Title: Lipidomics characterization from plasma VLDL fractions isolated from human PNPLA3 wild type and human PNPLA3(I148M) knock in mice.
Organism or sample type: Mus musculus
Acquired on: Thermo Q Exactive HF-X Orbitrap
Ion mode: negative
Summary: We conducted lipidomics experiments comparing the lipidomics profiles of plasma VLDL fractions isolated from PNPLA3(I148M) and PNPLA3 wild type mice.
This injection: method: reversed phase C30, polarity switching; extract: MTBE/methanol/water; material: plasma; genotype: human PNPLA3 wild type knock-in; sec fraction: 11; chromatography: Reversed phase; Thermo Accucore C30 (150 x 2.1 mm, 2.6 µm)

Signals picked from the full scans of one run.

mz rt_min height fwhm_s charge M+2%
314.1089 22.74 1.5e5 13 - -
383.3535 22.74 1.3e5 39 - -
557.9175 22.74 1.3e5 6 - -
301.0770 22.74 1.3e5 8 - -
457.9196 22.74 1.3e5 5 - -
296.8903 22.74 1.3e5 6 - -
852.9650 22.74 1.2e5 29 - -
439.8891 22.74 1.2e5 28 - -
332.9225 22.74 1.2e5 4 - -
323.0362 22.74 1.1e5 8 - -
727.6025 22.74 1.1e5 10 - -
341.1081 22.74 1.1e5 6 - -
267.0105 22.74 1.1e5 13 - -
264.0951 22.74 1.1e5 11 - -
376.9045 22.74 1.1e5 5 - -
400.1090 22.74 1.0e5 19 - -
301.5245 22.74 9.5e4 16 - -
385.1476 22.74 8.1e4 5 - -
483.4427 22.76 2.2e5 20 - -
346.9976 22.76 1.9e5 7 - -
292.0904 22.76 1.9e5 8 - -
440.4198 22.76 1.8e5 5 - -
253.0889 22.76 1.7e5 10 - -
539.5055 22.76 1.7e5 31 - -
321.9442 22.76 1.6e5 7 - -
371.9017 22.76 1.6e5 6 - -
300.0815 22.76 1.6e5 12 - -
446.9066 22.76 1.6e5 7 - -
678.6863 22.76 1.6e5 12 - -
362.9413 22.76 1.6e5 8 - -
308.9165 22.76 1.6e5 7 - -
719.7304 22.76 1.3e5 21 - -
622.6234 22.76 1.2e5 5 - -
303.1316 22.76 1.2e5 9 - -
537.9021 22.76 1.1e5 8 - -
400.9097 22.76 1.1e5 4 - -
300.1315 22.76 1.1e5 8 - -
329.1585 22.76 9.5e4 17 - -
743.5963 22.77 2.0e5 10 1 -
334.9978 22.77 1.9e5 8 - -
705.7144 22.77 1.7e5 24 1 -
343.9261 22.77 1.7e5 6 - -
402.9853 22.77 1.7e5 9 - -
469.9139 22.77 1.7e5 8 - -
636.6396 22.77 1.5e5 18 - -
236.9298 22.77 1.5e5 28 - -
535.9357 22.77 1.4e5 4 - -
371.1691 22.77 1.4e5 4 - -
375.1644 22.77 1.1e5 15 - -
315.1430 22.77 1.0e5 7 - -
508.8943 22.77 9.9e4 4 - -
510.8823 22.79 2.1e5 9 - -
511.4739 22.79 1.8e5 12 - -
414.1250 22.79 1.7e5 10 - -
294.0976 22.79 1.5e5 17 - -
570.5174 22.79 1.5e5 34 - -
315.0821 22.79 1.4e5 33 - -
497.4591 22.79 1.2e5 10 - -
361.1483 22.79 1.0e5 14 - -
435.8950 22.79 1.0e5 11 - -
257.1257 22.80 1.6e5 11 - -
791.7882 22.80 1.1e5 12 - -
462.3237 22.80 1.0e5 6 - -
792.7929 22.80 1.0e5 6 - -
229.9158 22.80 8.3e4 5 - -
656.8859 22.82 1.9e5 19 - -
221.1544 22.82 9.2e4 4 - -
835.8125 22.83 1.9e5 128 - -
300.9761 22.83 1.0e5 22 - -
227.1150 22.83 7.8e4 9 - -
504.8761 22.83 7.8e4 14 - -
460.8921 22.83 7.5e4 9 - -
458.3917 22.85 6.9e4 13 - -
301.1155 22.86 1.6e5 38 - -
362.8761 22.86 9.1e4 10 - -
390.8705 22.86 7.5e4 7 - -
444.9735 22.86 7.2e4 5 - -
544.9672 22.89 1.1e5 9 - -
331.1130 22.89 1.0e5 17 - -
371.1688 22.89 9.4e4 5 - -
854.9624 22.89 8.2e4 7 - -
736.5859 22.91 1.5e5 25 - -
613.5670 22.91 1.0e5 7 - -
494.9710 22.91 1.0e5 12 - -
317.9656 22.91 9.3e4 7 - -
763.6044 22.91 8.7e4 4 - -
385.1349 22.92 9.6e4 6 - -
492.8565 22.92 9.1e4 16 - -
342.0533 22.92 8.9e4 8 - -
570.5171 22.94 1.5e5 26 - -
727.6489 22.94 7.2e4 5 - -
585.5354 22.95 1.3e5 24 - -
892.8772 22.95 1.2e5 27 - -
525.4706 22.97 1.2e5 6 - -
365.1351 22.97 9.0e4 11 - -
378.9187 22.97 8.7e4 19 - -
548.8839 22.97 8.5e4 6 - -
297.0817 22.97 8.5e4 6 - -
744.5985 22.97 7.8e4 8 - -
265.1478 22.97 7.8e4 10 - -
